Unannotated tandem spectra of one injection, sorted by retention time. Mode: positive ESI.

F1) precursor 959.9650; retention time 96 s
<p m="181.017" h="86"/>
<p m="420.388" h="84"/>
<p m="430.883" h="92"/>
<p m="455.925" h="94"/>
<p m="519.771" h="88"/>
<p m="636.767" h="73"/>
<p m="809.190" h="73"/>
<p m="877.451" h="88"/>
<p m="949.984" h="82"/>
<p m="959.965" h="999"/>

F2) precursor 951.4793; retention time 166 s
<p m="150.092" h="101"/>
<p m="209.121" h="101"/>
<p m="297.183" h="91"/>
<p m="386.197" h="131"/>
<p m="484.737" h="94"/>
<p m="603.103" h="89"/>
<p m="631.344" h="136"/>
<p m="886.253" h="94"/>
<p m="949.479" h="119"/>
<p m="951.479" h="999"/>

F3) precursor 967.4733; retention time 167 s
<p m="150.090" h="172"/>
<p m="215.124" h="276"/>
<p m="243.079" h="166"/>
<p m="243.114" h="199"/>
<p m="420.191" h="245"/>
<p m="945.484" h="365"/>
<p m="946.463" h="265"/>
<p m="947.459" h="148"/>
<p m="949.423" h="155"/>
<p m="967.471" h="999"/>

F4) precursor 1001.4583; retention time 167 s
<p m="156.906" h="119"/>
<p m="165.054" h="105"/>
<p m="236.101" h="117"/>
<p m="268.132" h="117"/>
<p m="510.228" h="103"/>
<p m="536.216" h="101"/>
<p m="556.160" h="111"/>
<p m="815.317" h="105"/>
<p m="958.422" h="123"/>
<p m="1001.457" h="999"/>

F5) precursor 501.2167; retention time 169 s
<p m="158.078" h="119"/>
<p m="158.115" h="121"/>
<p m="267.099" h="102"/>
<p m="268.125" h="107"/>
<p m="309.125" h="124"/>
<p m="379.190" h="168"/>
<p m="425.186" h="122"/>
<p m="492.210" h="127"/>
<p m="499.255" h="169"/>
<p m="501.218" h="999"/>

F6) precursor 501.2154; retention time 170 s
<p m="150.092" h="78"/>
<p m="158.081" h="78"/>
<p m="356.681" h="97"/>
<p m="361.700" h="145"/>
<p m="362.209" h="92"/>
<p m="495.252" h="84"/>
<p m="498.189" h="72"/>
<p m="499.217" h="122"/>
<p m="499.253" h="103"/>
<p m="501.218" h="999"/>

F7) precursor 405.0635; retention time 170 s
<p m="120.080" h="162"/>
<p m="127.049" h="165"/>
<p m="149.082" h="226"/>
<p m="184.960" h="209"/>
<p m="186.955" h="162"/>
<p m="228.003" h="393"/>
<p m="230.001" h="411"/>
<p m="387.239" h="175"/>
<p m="403.064" h="605"/>
<p m="405.060" h="999"/>

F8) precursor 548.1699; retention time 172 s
<p m="150.088" h="560"/>
<p m="215.118" h="445"/>
<p m="229.999" h="318"/>
<p m="362.145" h="291"/>
<p m="388.046" h="400"/>
<p m="407.214" h="285"/>
<p m="449.232" h="388"/>
<p m="526.988" h="263"/>
<p m="545.753" h="279"/>
<p m="548.168" h="999"/>

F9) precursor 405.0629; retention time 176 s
<p m="120.082" h="152"/>
<p m="127.049" h="191"/>
<p m="186.956" h="264"/>
<p m="228.000" h="421"/>
<p m="228.995" h="131"/>
<p m="229.998" h="310"/>
<p m="377.068" h="211"/>
<p m="390.247" h="149"/>
<p m="403.063" h="999"/>
<p m="405.063" h="845"/>

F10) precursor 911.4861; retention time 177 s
<p m="150.091" h="290"/>
<p m="153.138" h="137"/>
<p m="181.133" h="426"/>
<p m="209.129" h="508"/>
<p m="210.129" h="168"/>
<p m="268.129" h="253"/>
<p m="292.166" h="190"/>
<p m="386.208" h="386"/>
<p m="387.210" h="263"/>
<p m="911.487" h="999"/>

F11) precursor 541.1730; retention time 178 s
<p m="150.091" h="312"/>
<p m="170.096" h="225"/>
<p m="228.001" h="174"/>
<p m="229.999" h="339"/>
<p m="388.037" h="195"/>
<p m="403.125" h="204"/>
<p m="489.489" h="195"/>
<p m="522.228" h="221"/>
<p m="539.312" h="174"/>
<p m="541.174" h="999"/>

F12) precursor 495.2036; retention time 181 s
<p m="150.091" h="666"/>
<p m="168.101" h="283"/>
<p m="229.998" h="316"/>
<p m="353.711" h="428"/>
<p m="367.705" h="271"/>
<p m="383.710" h="342"/>
<p m="397.706" h="348"/>
<p m="486.245" h="999"/>
<p m="486.747" h="362"/>
<p m="495.201" h="290"/>

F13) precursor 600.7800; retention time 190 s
<p m="150.090" h="281"/>
<p m="446.679" h="209"/>
<p m="505.223" h="242"/>
<p m="505.718" h="334"/>
<p m="508.222" h="196"/>
<p m="597.773" h="853"/>
<p m="598.276" h="827"/>
<p m="598.772" h="454"/>
<p m="599.274" h="224"/>
<p m="600.781" h="999"/>

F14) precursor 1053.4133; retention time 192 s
<p m="167.083" h="264"/>
<p m="185.102" h="258"/>
<p m="268.127" h="439"/>
<p m="308.160" h="497"/>
<p m="326.170" h="674"/>
<p m="388.033" h="284"/>
<p m="437.240" h="493"/>
<p m="439.253" h="999"/>
<p m="498.099" h="249"/>
<p m="936.345" h="345"/>

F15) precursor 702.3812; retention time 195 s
<p m="170.122" h="103"/>
<p m="217.067" h="103"/>
<p m="244.126" h="107"/>
<p m="338.175" h="125"/>
<p m="365.230" h="107"/>
<p m="374.204" h="107"/>
<p m="440.232" h="117"/>
<p m="440.738" h="117"/>
<p m="555.198" h="179"/>
<p m="702.382" h="999"/>

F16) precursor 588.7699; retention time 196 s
<p m="140.106" h="141"/>
<p m="150.091" h="147"/>
<p m="168.101" h="229"/>
<p m="569.792" h="214"/>
<p m="570.295" h="199"/>
<p m="580.785" h="999"/>
<p m="581.287" h="680"/>
<p m="581.787" h="166"/>
<p m="586.779" h="97"/>
<p m="588.769" h="140"/>

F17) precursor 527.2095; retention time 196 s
<p m="170.097" h="266"/>
<p m="170.117" h="664"/>
<p m="228.002" h="436"/>
<p m="229.998" h="696"/>
<p m="375.710" h="473"/>
<p m="384.717" h="999"/>
<p m="385.217" h="659"/>
<p m="398.711" h="417"/>
<p m="399.214" h="299"/>
<p m="527.208" h="513"/>

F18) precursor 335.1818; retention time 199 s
<p m="162.132" h="63"/>
<p m="194.085" h="74"/>
<p m="201.079" h="71"/>
<p m="205.120" h="74"/>
<p m="213.109" h="67"/>
<p m="277.206" h="86"/>
<p m="298.178" h="69"/>
<p m="333.167" h="108"/>
<p m="333.206" h="104"/>
<p m="335.181" h="999"/>

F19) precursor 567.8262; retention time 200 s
<p m="140.105" h="853"/>
<p m="150.090" h="999"/>
<p m="168.101" h="861"/>
<p m="215.116" h="574"/>
<p m="268.171" h="367"/>
<p m="334.172" h="508"/>
<p m="436.238" h="497"/>
<p m="481.255" h="566"/>
<p m="555.797" h="905"/>
<p m="556.297" h="861"/>

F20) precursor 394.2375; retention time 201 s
<p m="121.101" h="108"/>
<p m="149.024" h="245"/>
<p m="173.094" h="107"/>
<p m="221.085" h="122"/>
<p m="270.114" h="118"/>
<p m="304.748" h="116"/>
<p m="318.280" h="101"/>
<p m="330.241" h="190"/>
<p m="392.221" h="186"/>
<p m="394.237" h="999"/>

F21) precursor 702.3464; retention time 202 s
<p m="138.056" h="122"/>
<p m="170.104" h="106"/>
<p m="443.290" h="131"/>
<p m="528.236" h="120"/>
<p m="554.245" h="135"/>
<p m="620.341" h="124"/>
<p m="638.347" h="263"/>
<p m="639.365" h="187"/>
<p m="649.344" h="114"/>
<p m="702.347" h="999"/>

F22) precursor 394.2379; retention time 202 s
<p m="149.021" h="221"/>
<p m="176.103" h="91"/>
<p m="259.216" h="96"/>
<p m="330.238" h="89"/>
<p m="331.204" h="70"/>
<p m="331.247" h="74"/>
<p m="332.262" h="76"/>
<p m="350.786" h="115"/>
<p m="355.191" h="74"/>
<p m="394.238" h="999"/>

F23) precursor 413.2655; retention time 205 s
<p m="129.984" h="100"/>
<p m="144.017" h="100"/>
<p m="246.145" h="120"/>
<p m="310.143" h="100"/>
<p m="336.180" h="111"/>
<p m="396.262" h="138"/>
<p m="411.181" h="132"/>
<p m="411.232" h="106"/>
<p m="411.266" h="136"/>
<p m="413.263" h="999"/>

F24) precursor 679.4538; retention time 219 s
<p m="212.099" h="279"/>
<p m="289.188" h="240"/>
<p m="316.165" h="497"/>
<p m="320.163" h="261"/>
<p m="324.744" h="249"/>
<p m="350.674" h="343"/>
<p m="387.196" h="309"/>
<p m="397.183" h="274"/>
<p m="480.225" h="266"/>
<p m="679.459" h="999"/>

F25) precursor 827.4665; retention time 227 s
<p m="294.209" h="87"/>
<p m="335.265" h="95"/>
<p m="374.262" h="83"/>
<p m="409.265" h="87"/>
<p m="437.192" h="999"/>
<p m="438.196" h="275"/>
<p m="439.190" h="129"/>
<p m="536.714" h="88"/>
<p m="758.327" h="103"/>
<p m="825.542" h="95"/>

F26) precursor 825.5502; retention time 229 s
<p m="234.093" h="60"/>
<p m="329.174" h="63"/>
<p m="376.861" h="59"/>
<p m="413.232" h="74"/>
<p m="437.192" h="999"/>
<p m="437.447" h="65"/>
<p m="438.194" h="179"/>
<p m="439.212" h="82"/>
<p m="822.862" h="55"/>
<p m="825.550" h="112"/>

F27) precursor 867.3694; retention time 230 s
<p m="317.206" h="54"/>
<p m="374.054" h="58"/>
<p m="437.192" h="84"/>
<p m="453.168" h="999"/>
<p m="453.815" h="63"/>
<p m="454.167" h="477"/>
<p m="454.401" h="53"/>
<p m="455.161" h="173"/>
<p m="456.178" h="93"/>
<p m="824.480" h="55"/>

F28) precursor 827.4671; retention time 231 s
<p m="141.078" h="83"/>
<p m="178.126" h="84"/>
<p m="243.945" h="88"/>
<p m="419.878" h="91"/>
<p m="437.193" h="999"/>
<p m="438.196" h="694"/>
<p m="439.198" h="159"/>
<p m="588.245" h="84"/>
<p m="763.999" h="83"/>
<p m="825.549" h="186"/>

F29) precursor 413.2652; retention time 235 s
<p m="135.083" h="74"/>
<p m="142.091" h="77"/>
<p m="214.075" h="71"/>
<p m="249.922" h="71"/>
<p m="301.136" h="135"/>
<p m="333.162" h="88"/>
<p m="389.165" h="74"/>
<p m="410.272" h="117"/>
<p m="411.181" h="110"/>
<p m="413.263" h="999"/>

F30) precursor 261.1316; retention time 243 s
<p m="133.978" h="95"/>
<p m="179.963" h="117"/>
<p m="186.021" h="88"/>
<p m="193.868" h="88"/>
<p m="197.975" h="122"/>
<p m="238.127" h="88"/>
<p m="246.088" h="116"/>
<p m="259.114" h="98"/>
<p m="259.281" h="200"/>
<p m="261.131" h="999"/>

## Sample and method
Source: Cyanobacteria
Instrument: maXis
Preparation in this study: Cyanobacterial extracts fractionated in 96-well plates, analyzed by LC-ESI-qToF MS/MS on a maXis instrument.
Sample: method: LC-ESI-qToF MS/MS, maXis
Data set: Cyanobacteria
